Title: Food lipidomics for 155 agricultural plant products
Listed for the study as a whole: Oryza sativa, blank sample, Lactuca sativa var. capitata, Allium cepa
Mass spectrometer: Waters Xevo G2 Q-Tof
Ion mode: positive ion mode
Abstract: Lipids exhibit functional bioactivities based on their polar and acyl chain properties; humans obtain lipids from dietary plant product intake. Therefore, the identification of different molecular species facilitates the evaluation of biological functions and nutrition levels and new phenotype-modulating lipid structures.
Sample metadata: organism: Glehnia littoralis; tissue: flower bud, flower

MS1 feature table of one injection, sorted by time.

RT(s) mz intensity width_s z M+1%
60 221.116 1.0e3 5 - -
60 131.087 5.5e2 8 - -
60 219.175 5.3e2 4 - -
60 287.201 3.0e2 1 - -
60 171.147 9.7e2 4 - -
60 188.958 8.7e2 3 - -
60 149.932 7.4e2 2 - -
60 193.051 6.7e2 3 - -
60 287.087 5.6e2 2 - -
60 146.982 3.5e2 3 - -
60 149.092 3.0e2 2 - -
60 638.314 2.7e2 2 - -
61 171.119 5.7e2 2 - -
61 295.225 3.8e2 2 - -
61 218.052 4.1e2 2 - -
61 111.093 3.8e2 1 - -
61 295.205 2.6e2 2 - -
61 275.154 4.9e2 2 - -
61 197.005 3.6e2 4 - -
61 149.021 2.9e2 3 - -
61 295.175 2.7e2 3 - -
61 185.130 2.5e2 2 - -
62 353.142 5.4e2 4 - -
62 255.176 3.7e2 3 - -
62 147.120 3.3e2 2 - -
62 263.198 3.0e2 3 - -
62 201.158 3.6e2 2 - -
62 221.191 3.0e2 2 - -
62 306.207 3.6e2 5 - -
62 290.213 3.1e2 2 - -
63 155.973 7.5e2 2 - -
63 415.178 4.0e2 3 - -
63 129.069 2.6e2 1 - -
63 288.197 6.4e2 2 - -
63 295.168 4.2e2 4 - -
63 316.164 3.8e2 2 - -
63 217.162 3.0e2 2 - -
63 261.184 3.3e2 2 - -
63 311.170 2.8e2 4 - -
63 299.092 2.7e2 4 - -
